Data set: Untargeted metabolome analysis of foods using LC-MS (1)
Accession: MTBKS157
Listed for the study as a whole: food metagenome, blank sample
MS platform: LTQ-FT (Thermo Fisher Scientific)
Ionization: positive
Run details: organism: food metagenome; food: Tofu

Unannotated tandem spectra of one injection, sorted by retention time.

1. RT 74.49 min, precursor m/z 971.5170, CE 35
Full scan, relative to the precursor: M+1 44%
ABUNDANT:
825.112 663.014 826.003 306.872 809.154
LESS ABUNDANT:
469.670 581.436 942.481 646.261 644.892 534.322 303.226 423.261 643.924

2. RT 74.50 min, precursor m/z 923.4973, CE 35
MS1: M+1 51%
ABUNDANT:
424.344 582.323 568.278
LESS ABUNDANT:
726.158 725.431 567.214 550.341 405.707 744.037 600.422
LOW ABUNDANCE:
586.132 906.662 423.356 558.567

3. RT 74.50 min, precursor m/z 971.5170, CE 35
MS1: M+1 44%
ABUNDANT:
944.951 957.561
LESS ABUNDANT:
356.469 697.561
LOW ABUNDANCE:
478.618

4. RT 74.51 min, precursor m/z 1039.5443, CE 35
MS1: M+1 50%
ABUNDANT:
1003.200 979.169

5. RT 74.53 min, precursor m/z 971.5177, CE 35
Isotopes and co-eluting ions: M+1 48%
ABUNDANT:
903.760 609.391
LESS ABUNDANT:
430.663 581.858 789.508 954.478 943.100 826.577 936.678 469.536 812.360 310.088

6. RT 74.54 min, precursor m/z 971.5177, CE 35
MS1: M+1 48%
ABUNDANT:
793.782 582.220 954.294 597.544 827.296 868.811 846.114
LESS ABUNDANT:
634.855 691.310 693.481 425.006

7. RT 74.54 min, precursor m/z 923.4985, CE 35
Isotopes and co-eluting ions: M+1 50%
ABUNDANT:
726.144 424.429 423.335 568.112 567.315 582.447 585.200 581.420 725.164
LESS ABUNDANT:
566.702 406.415 599.555 744.040 743.072

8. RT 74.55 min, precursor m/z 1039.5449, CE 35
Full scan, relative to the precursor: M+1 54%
ABUNDANT:
901.809 281.854 1020.214
LESS ABUNDANT:
778.433 910.441 641.998 839.233

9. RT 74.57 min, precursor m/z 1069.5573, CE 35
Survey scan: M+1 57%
ABUNDANT:
1031.529 1051.375 1033.217 761.311 725.270
LESS ABUNDANT:
953.586 887.155

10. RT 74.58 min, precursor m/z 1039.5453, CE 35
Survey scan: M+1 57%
ABUNDANT:
769.955 778.816
LESS ABUNDANT:
713.373 816.001 911.712 317.087
LOW ABUNDANCE:
428.853

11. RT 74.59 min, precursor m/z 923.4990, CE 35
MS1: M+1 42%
ABUNDANT:
583.417 425.485 566.980 727.240 582.400 907.272 726.124 567.951 568.942
LESS ABUNDANT:
423.374 483.317 539.449 673.503 424.518

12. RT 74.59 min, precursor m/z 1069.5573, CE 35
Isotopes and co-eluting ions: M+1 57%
ABUNDANT:
629.237 1007.207 551.888 761.384 888.202 875.847
LESS ABUNDANT:
638.334 496.830 514.897

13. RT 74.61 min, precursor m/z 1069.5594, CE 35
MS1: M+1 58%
ABUNDANT:
725.502 994.199
LESS ABUNDANT:
1032.454 642.518 1033.470 509.335 828.508 581.644 907.054 990.942 955.169

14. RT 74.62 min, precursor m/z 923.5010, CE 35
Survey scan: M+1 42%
ABUNDANT:
727.317 567.407 744.045 725.583 583.496 568.307 676.018 907.629
LESS ABUNDANT:
423.481 581.730 407.276 346.163 441.707 389.346

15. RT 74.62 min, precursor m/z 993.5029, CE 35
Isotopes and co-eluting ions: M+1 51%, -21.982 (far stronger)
ABUNDANT:
507.309 847.555
LESS ABUNDANT:
489.133 415.165 445.315 331.224 427.226 685.629
LOW ABUNDANCE:
807.554 838.953 509.535 685.023 298.981

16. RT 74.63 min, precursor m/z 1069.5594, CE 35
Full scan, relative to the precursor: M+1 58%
ABUNDANT:
888.346 1052.739 933.878 726.542
LESS ABUNDANT:
955.528 905.479

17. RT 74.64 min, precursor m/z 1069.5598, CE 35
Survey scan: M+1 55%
ABUNDANT:
1011.713
LESS ABUNDANT:
753.784 887.286 725.073 1032.286

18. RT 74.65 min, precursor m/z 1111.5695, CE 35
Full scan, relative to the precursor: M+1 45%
ABUNDANT:
361.442 1099.602
LESS ABUNDANT:
1049.044 890.344 899.269 900.269 747.392

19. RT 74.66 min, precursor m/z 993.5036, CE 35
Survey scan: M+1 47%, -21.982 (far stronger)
ABUNDANT:
507.132 847.510
LESS ABUNDANT:
331.132 415.233 489.269 379.069
LOW ABUNDANCE:
445.269 947.546 298.856

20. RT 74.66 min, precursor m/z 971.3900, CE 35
ABUNDANT:
469.135 807.512 581.557 645.057
LESS ABUNDANT:
647.260 699.631 952.270 511.541 597.892 531.034 891.927 727.420

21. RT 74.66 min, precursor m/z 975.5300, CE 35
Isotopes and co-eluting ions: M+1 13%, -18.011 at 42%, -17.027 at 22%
ABUNDANT:
915.436 864.482 828.293 773.915 509.568
LESS ABUNDANT:
565.580 829.409 899.658 916.059 485.299 813.545

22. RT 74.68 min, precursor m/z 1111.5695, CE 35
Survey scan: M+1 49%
ABUNDANT:
1075.733 371.614 949.056
LESS ABUNDANT:
926.193

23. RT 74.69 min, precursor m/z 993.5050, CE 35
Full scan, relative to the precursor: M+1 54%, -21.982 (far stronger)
ABUNDANT:
507.265 445.155
LESS ABUNDANT:
847.650 331.128 415.387 685.574 427.242 489.154

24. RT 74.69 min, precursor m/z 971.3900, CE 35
ABUNDANT:
940.977 492.214 922.736 909.880 424.463
LESS ABUNDANT:
912.481 824.861 444.355 930.733 835.884 441.002

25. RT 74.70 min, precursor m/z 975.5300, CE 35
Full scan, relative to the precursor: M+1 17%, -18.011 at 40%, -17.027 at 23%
ABUNDANT:
741.487 485.379
LESS ABUNDANT:
956.118 545.654 585.778

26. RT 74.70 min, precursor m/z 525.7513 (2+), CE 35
ABUNDANT:
505.259
LESS ABUNDANT:
507.386 477.525 508.475 494.402
LOW ABUNDANCE:
346.411 354.165 404.702 465.132 352.986 273.240 329.170 480.891 293.370

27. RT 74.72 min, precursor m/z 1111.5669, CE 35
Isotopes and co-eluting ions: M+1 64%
ABUNDANT:
1047.748 1056.086 839.589 699.530
LESS ABUNDANT:
585.867

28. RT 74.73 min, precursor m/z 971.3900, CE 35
ABUNDANT:
574.483 824.758 593.594 924.198 806.852 645.282
LESS ABUNDANT:
503.138 630.956

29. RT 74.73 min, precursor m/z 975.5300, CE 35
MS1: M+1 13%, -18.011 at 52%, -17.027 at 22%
ABUNDANT:
893.092 938.648
LESS ABUNDANT:
513.512 583.459 688.160

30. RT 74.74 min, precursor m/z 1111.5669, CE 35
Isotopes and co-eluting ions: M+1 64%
ABUNDANT:
627.815 975.641 668.231 896.451 959.844 904.857 810.845 1008.682
LESS ABUNDANT:
846.254 541.461

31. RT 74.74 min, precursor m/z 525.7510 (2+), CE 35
ABUNDANT:
505.487
LESS ABUNDANT:
643.081 481.546 508.396 358.638 185.161
LOW ABUNDANCE:
897.738 299.315

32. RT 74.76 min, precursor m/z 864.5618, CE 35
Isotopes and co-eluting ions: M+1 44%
ABUNDANT:
764.465 846.481 746.444 706.503 606.270 828.538 728.566
LESS ABUNDANT:
646.418 810.445 688.387
LOW ABUNDANCE:
702.919 822.627

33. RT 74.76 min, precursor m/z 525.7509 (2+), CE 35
ABUNDANT:
505.391
LOW ABUNDANCE:
508.376 354.692 297.854 516.093 507.545 494.329 344.932 433.091

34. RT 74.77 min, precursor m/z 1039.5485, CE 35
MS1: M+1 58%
ABUNDANT:
686.929
LESS ABUNDANT:
649.020 866.232 708.034

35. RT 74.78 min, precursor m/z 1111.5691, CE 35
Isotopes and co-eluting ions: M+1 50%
ABUNDANT:
647.534 664.444 460.719 610.450 691.246
LESS ABUNDANT:
480.949 1093.730 1057.909 969.445 971.326

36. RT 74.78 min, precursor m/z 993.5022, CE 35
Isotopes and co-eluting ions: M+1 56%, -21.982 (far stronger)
ABUNDANT:
507.185 445.181 848.595
LESS ABUNDANT:
508.277 489.287 847.659 446.108 415.305 947.816 331.032
LOW ABUNDANCE:
808.394 332.161 859.409 964.013

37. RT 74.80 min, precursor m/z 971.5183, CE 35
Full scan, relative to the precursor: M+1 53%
ABUNDANT:
825.414
LESS ABUNDANT:
581.241 633.007 824.620 423.417 632.141 469.440 545.374
LOW ABUNDANCE:
405.328 644.940 966.006 755.165 927.819 597.698

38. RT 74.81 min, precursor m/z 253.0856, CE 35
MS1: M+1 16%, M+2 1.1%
ABUNDANT:
151.013
LESS ABUNDANT:
235.123 238.038 225.011
LOW ABUNDANCE:
177.216 239.075 197.006 128.944 217.206

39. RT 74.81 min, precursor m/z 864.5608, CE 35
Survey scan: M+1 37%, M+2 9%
ABUNDANT:
764.447 846.532 746.526 728.525 606.497
LESS ABUNDANT:
646.293 828.584 706.384 724.367 688.351 810.596 710.546
LOW ABUNDANCE:
618.774 743.539

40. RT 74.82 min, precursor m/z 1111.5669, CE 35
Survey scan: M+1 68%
ABUNDANT:
633.128 632.055 1069.000 614.760
LESS ABUNDANT:
393.151 385.189 381.365 629.308

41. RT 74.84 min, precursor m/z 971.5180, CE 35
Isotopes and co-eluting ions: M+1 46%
ABUNDANT:
581.275 825.112 423.487
LESS ABUNDANT:
644.965 451.064 596.910 626.108 953.996 607.362
LOW ABUNDANCE:
633.340 873.220 662.957 812.135 655.469

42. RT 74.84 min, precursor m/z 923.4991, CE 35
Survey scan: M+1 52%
ABUNDANT:
725.225 423.328 581.251
LESS ABUNDANT:
567.339 566.737 743.051 599.412
LOW ABUNDANCE:
585.146 886.563 760.390 549.338 403.266 393.486 844.786

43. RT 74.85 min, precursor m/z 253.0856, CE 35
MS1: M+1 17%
ABUNDANT:
151.054 235.103
LESS ABUNDANT:
238.172 217.139 225.071
LOW ABUNDANCE:
129.001 207.212 183.149 211.217 239.090 152.025 197.238 167.082

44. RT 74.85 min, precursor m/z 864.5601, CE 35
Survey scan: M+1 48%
ABUNDANT:
764.408 846.403 746.435 606.267
LESS ABUNDANT:
828.593 706.402 728.537 646.530
LOW ABUNDANCE:
710.220 847.198 724.508 688.568

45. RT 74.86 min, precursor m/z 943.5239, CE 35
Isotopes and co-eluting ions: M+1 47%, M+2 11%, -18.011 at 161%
ABUNDANT:
797.189 811.441
LESS ABUNDANT:
516.029 783.162

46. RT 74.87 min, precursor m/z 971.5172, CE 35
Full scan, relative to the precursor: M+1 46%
ABUNDANT:
423.426 825.149 451.342
LESS ABUNDANT:
581.353 752.655 952.920 645.152 952.307 868.792 400.472 599.096
LOW ABUNDANCE:
351.215 365.087 612.111

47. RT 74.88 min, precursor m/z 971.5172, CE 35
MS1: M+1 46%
ABUNDANT:
825.173 524.297 881.974 581.989 739.168 645.264 424.467
LESS ABUNDANT:
410.708 828.686 582.726 954.321 744.221

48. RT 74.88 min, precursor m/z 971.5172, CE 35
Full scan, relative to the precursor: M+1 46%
ABUNDANT:
424.282 941.067 955.189
LESS ABUNDANT:
912.618 737.678 807.761 582.515 826.038 273.913 610.105 279.250

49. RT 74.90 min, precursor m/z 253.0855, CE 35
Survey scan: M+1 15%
ABUNDANT:
150.962
LESS ABUNDANT:
235.235 225.194 238.143
LOW ABUNDANCE:
129.003 216.933 151.951 178.911 197.209 185.015 167.107 108.986 207.102 155.087

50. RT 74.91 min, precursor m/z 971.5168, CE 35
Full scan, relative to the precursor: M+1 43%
ABUNDANT:
646.072 622.240 644.738

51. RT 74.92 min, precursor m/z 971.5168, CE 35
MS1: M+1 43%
ABUNDANT:
469.150 455.376 583.291 938.134
LESS ABUNDANT:
485.304 640.005 827.251 954.557 646.830 612.303 955.773

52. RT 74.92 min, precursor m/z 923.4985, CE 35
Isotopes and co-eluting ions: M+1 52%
ABUNDANT:
726.325 424.256 582.526
LESS ABUNDANT:
568.231 725.598 581.520 750.291 406.081 599.887 423.403 550.622 405.418 339.279 762.305

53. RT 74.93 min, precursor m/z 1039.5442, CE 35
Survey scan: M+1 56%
ABUNDANT:
768.449 1001.443 314.889 538.842
LESS ABUNDANT:
995.102 469.552 801.123 887.437

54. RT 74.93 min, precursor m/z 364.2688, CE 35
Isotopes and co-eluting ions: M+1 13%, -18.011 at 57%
ABUNDANT:
346.317 305.347
LESS ABUNDANT:
177.200 328.843 200.979 347.264 106.997 292.280 170.968 315.341
LOW ABUNDANCE:
304.262 354.975 184.983 278.942

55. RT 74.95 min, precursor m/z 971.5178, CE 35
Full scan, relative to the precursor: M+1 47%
ABUNDANT:
351.244 581.340 663.011 599.671 825.287 492.292 953.205 646.150 451.159 953.857
LESS ABUNDANT:
423.392 808.687 854.861 826.494

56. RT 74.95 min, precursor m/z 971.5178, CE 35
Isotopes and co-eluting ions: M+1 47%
ABUNDANT:
487.299 675.487 935.237 956.421 802.750 587.397
LESS ABUNDANT:
707.180

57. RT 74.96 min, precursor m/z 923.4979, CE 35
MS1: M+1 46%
ABUNDANT:
726.228 424.239 568.161 423.139 582.534 905.954 912.122 567.526
LESS ABUNDANT:
900.448 600.719 581.869 791.281 762.270 406.698

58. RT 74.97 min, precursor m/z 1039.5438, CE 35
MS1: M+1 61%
ABUNDANT:
1024.369 980.227 984.545 1021.643
LESS ABUNDANT:
1003.026

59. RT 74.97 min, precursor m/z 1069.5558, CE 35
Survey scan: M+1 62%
ABUNDANT:
838.302 521.188 1023.876 1053.394 1027.076 888.115
LESS ABUNDANT:
425.804 648.910

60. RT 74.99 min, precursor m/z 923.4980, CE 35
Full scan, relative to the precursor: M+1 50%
ABUNDANT:
725.377 423.201 726.260 405.371 567.915 424.447 582.429 442.661 710.271 392.232 600.294 581.390 567.085
LESS ABUNDANT:
550.232
